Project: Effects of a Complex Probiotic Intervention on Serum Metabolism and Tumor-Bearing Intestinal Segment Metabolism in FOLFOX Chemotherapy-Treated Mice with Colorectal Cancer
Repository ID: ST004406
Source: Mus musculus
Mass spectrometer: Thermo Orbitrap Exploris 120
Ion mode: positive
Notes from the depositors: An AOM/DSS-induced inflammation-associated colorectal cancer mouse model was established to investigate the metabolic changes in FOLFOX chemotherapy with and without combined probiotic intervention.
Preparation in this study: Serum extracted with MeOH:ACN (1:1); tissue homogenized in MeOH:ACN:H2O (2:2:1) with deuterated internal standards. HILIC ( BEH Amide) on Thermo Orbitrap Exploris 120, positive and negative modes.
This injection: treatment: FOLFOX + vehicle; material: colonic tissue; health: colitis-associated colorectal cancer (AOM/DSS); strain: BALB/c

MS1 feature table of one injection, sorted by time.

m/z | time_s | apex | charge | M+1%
107.967 | 129 | 5.2e5 | - | -
97.040 | 129 | 5.1e5 | - | -
123.941 | 129 | 4.2e5 | - | -
149.071 | 129 | 3.7e5 | - | -
362.207 | 129 | 3.3e5 | - | -
291.134 | 129 | 3.1e5 | - | -
187.047 | 129 | 2.6e5 | - | -
315.081 | 129 | 2.5e5 | - | -
118.123 | 130 | 3.5e5 | - | -
131.081 | 130 | 3.1e5 | - | -
356.243 | 130 | 2.5e5 | - | -
291.097 | 130 | 1.4e6 | 1 | 15
345.144 | 130 | 1.1e6 | 1 | 20
152.070 | 130 | 7.5e5 | - | -
379.295 | 130 | 5.8e5 | - | -
302.196 | 130 | 3.9e5 | - | -
233.149 | 131 | 2.9e6 | 1 | 12
237.123 | 131 | 8.6e5 | - | -
316.212 | 131 | 6.2e5 | - | -
460.363 | 131 | 5.8e5 | - | -
329.182 | 131 | 4.5e5 | - | -
101.107 | 131 | 4.3e5 | - | -
302.171 | 131 | 3.7e5 | - | -
311.171 | 131 | 3.1e5 | - | -
330.227 | 132 | 1.3e6 | 1 | 17
531.185 | 132 | 9.4e5 | - | -
534.155 | 132 | 9.3e5 | 1 | 30
367.026 | 132 | 8.9e5 | - | -
272.186 | 132 | 8.3e5 | 1 | 16
326.083 | 132 | 6.0e5 | - | -
360.228 | 132 | 5.3e5 | - | -
342.061 | 132 | 5.0e5 | - | -
113.048 | 132 | 4.4e5 | - | -
550.128 | 132 | 4.1e5 | - | -
120.080 | 132 | 3.8e5 | - | -
302.145 | 132 | 3.5e5 | - | -
458.349 | 132 | 2.8e5 | - | -
288.099 | 132 | 2.4e5 | - | -
530.189 | 132 | 2.4e5 | - | -
277.154 | 132 | 8.5e5 | 1 | 18
752.245 | 132 | 6.4e5 | 1 | 63
594.138 | 132 | 5.3e5 | 1 | 22
610.113 | 132 | 5.1e5 | 1 | 38
543.350 | 132 | 4.7e5 | - | -
245.090 | 132 | 4.6e5 | - | -
456.331 | 132 | 3.9e5 | - | -
432.332 | 132 | 3.1e5 | - | -
357.152 | 133 | 1.2e6 | - | -
591.153 | 133 | 6.1e5 | - | -
383.001 | 133 | 3.1e5 | - | -
318.202 | 133 | 2.9e5 | - | -
179.118 | 133 | 2.8e5 | - | -
402.285 | 134 | 1.3e6 | - | -
190.144 | 134 | 9.4e5 | - | -
351.052 | 134 | 7.0e5 | - | -
180.102 | 134 | 4.4e5 | - | -
506.224 | 134 | 4.2e5 | - | -
400.269 | 134 | 3.8e5 | - | -
254.139 | 134 | 3.2e5 | - | -
295.115 | 134 | 3.1e5 | - | -
348.066 | 134 | 3.0e5 | - | -
83.060 | 134 | 2.5e6 | - | -
144.138 | 134 | 1.5e6 | 1 | 9
176.139 | 134 | 1.3e6 | - | -
173.139 | 134 | 7.1e5 | - | -
112.058 | 134 | 3.5e5 | - | -
81.045 | 134 | 3.3e5 | - | -
155.118 | 134 | 3.0e5 | - | -
144.065 | 134 | 2.4e5 | - | -
84.081 | 135 | 2.8e6 | 1 | 6
102.066 | 135 | 2.0e6 | - | -
127.098 | 135 | 1.9e6 | - | -
108.055 | 135 | 1.3e6 | - | -
344.243 | 135 | 5.1e5 | 1 | 19
328.212 | 135 | 4.5e5 | - | -
165.025 | 135 | 2.5e5 | - | -
258.170 | 136 | 1.3e6 | 1 | 15
298.097 | 136 | 1.1e6 | - | -
346.259 | 136 | 7.4e5 | - | -
221.095 | 136 | 6.1e5 | - | -
248.103 | 136 | 5.9e5 | - | -
190.086 | 136 | 2.6e6 | - | -
207.113 | 136 | 2.4e6 | 1 | 12
99.055 | 136 | 8.2e5 | - | -
128.107 | 136 | 4.3e5 | - | -
332.182 | 136 | 2.6e5 | - | -
129.102 | 137 | 1.5e6 | 1 | 6
141.113 | 137 | 1.2e6 | - | -
140.118 | 137 | 7.3e5 | - | -
396.176 | 137 | 4.6e5 | 1 | 25
107.967 | 137 | 4.4e5 | - | -
142.086 | 137 | 4.3e5 | - | -
112.061 | 137 | 3.7e5 | - | -
85.065 | 137 | 2.7e5 | - | -
187.047 | 137 | 2.5e5 | - | -
87.092 | 138 | 3.4e5 | - | -
267.155 | 138 | 2.7e5 | - | -
767.458 | 138 | 2.7e5 | 1 | 46
137.059 | 138 | 2.7e5 | - | -
222.097 | 138 | 1.9e6 | 1 | 8
251.106 | 138 | 1.5e6 | 1 | 9
70.065 | 138 | 9.9e5 | - | -
318.227 | 138 | 9.6e5 | - | -
186.076 | 138 | 9.0e5 | - | -
126.066 | 138 | 8.4e5 | - | -
112.087 | 138 | 7.0e5 | - | -
74.071 | 138 | 5.0e5 | - | -
170.129 | 138 | 4.2e5 | - | -
449.207 | 138 | 2.5e5 | - | -
103.061 | 138 | 2.4e5 | - | -
398.192 | 139 | 3.2e6 | 1 | 18
445.183 | 139 | 7.2e5 | - | -
420.188 | 139 | 6.6e5 | - | -
280.103 | 139 | 6.1e5 | - | -
336.203 | 139 | 4.7e5 | - | -
288.145 | 139 | 4.4e5 | - | -
302.084 | 139 | 4.1e5 | - | -
307.061 | 139 | 3.1e5 | - | -
139.098 | 140 | 8.7e5 | - | -
176.082 | 140 | 7.2e5 | - | -
280.154 | 140 | 6.1e5 | - | -
146.117 | 140 | 2.6e5 | - | -
332.243 | 140 | 1.4e6 | 1 | 17
334.180 | 140 | 8.6e5 | - | -
570.283 | 140 | 8.4e5 | 1 | 35
328.223 | 140 | 8.1e5 | 1 | 20
211.039 | 140 | 4.1e5 | - | -
375.125 | 140 | 3.1e5 | - | -
176.029 | 140 | 3.1e5 | - | -
391.103 | 140 | 2.5e5 | - | -
253.118 | 141 | 1.5e6 | 1 | 15
546.282 | 141 | 1.2e6 | 1 | 32
89.034 | 141 | 1.0e6 | - | -
159.055 | 141 | 7.7e5 | - | -
284.126 | 141 | 6.2e5 | - | -
304.087 | 141 | 5.2e5 | 1 | 25
465.170 | 141 | 5.2e5 | - | -
329.057 | 141 | 4.6e5 | - | -
320.065 | 141 | 4.6e5 | - | -
373.281 | 141 | 4.5e5 | - | -
185.092 | 141 | 4.2e5 | - | -
318.059 | 141 | 4.0e5 | - | -
345.031 | 141 | 4.0e5 | - | -
323.040 | 141 | 3.0e5 | - | -
217.166 | 142 | 2.4e6 | 1 | 8
268.152 | 142 | 1.4e6 | 1 | 13
524.298 | 142 | 1.3e6 | 1 | 27
187.096 | 142 | 8.5e5 | - | -
85.028 | 142 | 5.9e5 | - | -
203.085 | 142 | 4.5e5 | - | -
85.030 | 142 | 4.2e5 | - | -
364.129 | 142 | 4.0e5 | - | -
404.301 | 142 | 2.6e5 | - | -
238.093 | 142 | 2.3e6 | 1 | 8
638.330 | 142 | 1.9e6 | 1 | 33
621.303 | 142 | 1.9e6 | 1 | 37
326.146 | 142 | 1.9e6 | 1 | 11
260.075 | 142 | 1.0e6 | - | -
361.274 | 142 | 1.0e6 | - | -
643.286 | 142 | 9.9e5 | - | -
308.197 | 142 | 8.4e5 | - | -
603.293 | 142 | 7.8e5 | - | -
276.049 | 142 | 7.4e5 | - | -
580.361 | 142 | 5.6e5 | - | -
659.259 | 142 | 5.6e5 | - | -
401.287 | 142 | 4.9e5 | - | -
623.318 | 142 | 4.6e5 | - | -
295.075 | 142 | 4.4e5 | 1 | 23
374.254 | 142 | 3.1e5 | - | -
364.186 | 142 | 2.9e5 | - | -
204.123 | 142 | 2.8e5 | - | -
318.227 | 143 | 3.3e6 | 1 | 16
224.113 | 143 | 6.2e5 | - | -
262.119 | 143 | 5.7e5 | - | -
151.086 | 143 | 5.3e5 | - | -
522.282 | 143 | 4.8e5 | - | -
184.073 | 143 | 3.9e5 | - | -
263.175 | 143 | 3.7e5 | - | -
599.319 | 143 | 3.3e5 | - | -
206.102 | 143 | 2.8e5 | - | -
387.297 | 143 | 2.4e5 | - | -
175.086 | 144 | 1.3e6 | 1 | 15
261.144 | 144 | 6.7e5 | - | -
292.129 | 144 | 5.2e5 | - | -
160.097 | 144 | 4.4e5 | - | -
155.060 | 144 | 3.7e5 | - | -
606.340 | 144 | 3.4e5 | - | -
552.330 | 144 | 3.4e5 | - | -
351.185 | 144 | 3.2e5 | - | -
247.111 | 144 | 3.1e5 | - | -
178.071 | 144 | 2.6e5 | - | -
161.071 | 144 | 1.4e6 | 1 | 9
267.095 | 144 | 1.0e6 | - | -
192.113 | 144 | 9.8e5 | - | -
172.063 | 144 | 8.4e5 | - | -
191.095 | 144 | 7.5e5 | - | -
283.069 | 144 | 7.4e5 | - | -
302.150 | 144 | 6.7e5 | - | -
159.028 | 144 | 4.7e5 | - | -
227.070 | 144 | 4.3e5 | - | -
